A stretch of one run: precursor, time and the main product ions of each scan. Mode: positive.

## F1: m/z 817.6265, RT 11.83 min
226.954 100
227.960 88
804.563 88
78.895 82
205.198 79
164.001 71
801.604 71
216.929 70
549.109 70
592.864 70

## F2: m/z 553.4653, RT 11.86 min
553.458 100
158.964 32
551.355 25
199.146 21
322.310 20
179.104 20
226.958 19
144.001 18
551.816 17
158.903 17

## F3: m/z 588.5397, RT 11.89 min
588.532 100
555.316 27
337.273 24
158.961 22
175.966 21
519.064 19
586.584 19
141.047 18
431.333 18
227.954 17

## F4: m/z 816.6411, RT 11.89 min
226.952 100
184.071 57
151.140 52
757.492 52
333.202 50
633.776 50
434.901 49
750.605 49
257.161 48
289.138 48

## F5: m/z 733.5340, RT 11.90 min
339.293 100
362.929 86
226.951 78
430.913 68
340.292 56
733.535 56
730.578 55
676.456 54
419.176 52
579.491 51

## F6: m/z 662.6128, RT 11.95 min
662.609 100
226.952 71
660.623 69
659.537 54
175.955 53
216.923 53
659.354 53
249.173 51
524.477 48
278.191 47

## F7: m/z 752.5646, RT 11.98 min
164.009 100
750.545 73
226.953 72
546.335 63
709.518 63
695.496 59
219.216 53
111.112 51
144.020 51
413.038 51

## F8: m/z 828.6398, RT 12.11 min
226.950 100
430.910 52
294.936 51
310.129 47
546.846 38
828.649 37
422.125 35
257.269 34
547.078 34
422.808 33

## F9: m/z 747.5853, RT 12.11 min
745.557 100
226.950 57
362.930 53
158.965 46
164.009 36
226.874 28
369.135 28
528.331 28
294.318 26
353.299 24

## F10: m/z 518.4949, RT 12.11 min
518.489 100
158.964 33
245.944 21
477.277 21
226.945 20
516.489 20
420.843 20
449.324 20
461.741 20
270.980 20

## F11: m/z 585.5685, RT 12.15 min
226.951 100
283.264 85
158.966 73
583.844 52
154.176 50
254.065 50
111.116 48
583.540 44
219.141 43
289.180 42

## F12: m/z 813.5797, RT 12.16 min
226.953 100
813.575 80
811.604 72
811.711 60
710.635 59
227.175 57
158.982 54
573.167 53
748.615 53
755.504 53

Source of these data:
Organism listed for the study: Bryozoan and Tunicates
Instrument: maXis
Study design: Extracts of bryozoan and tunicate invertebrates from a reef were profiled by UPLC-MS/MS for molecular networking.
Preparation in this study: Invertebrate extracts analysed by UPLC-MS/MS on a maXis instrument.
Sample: method: UPLC-MS/MS, maXis; material: invertebrate extract (bryozoan or tunicate)
Study: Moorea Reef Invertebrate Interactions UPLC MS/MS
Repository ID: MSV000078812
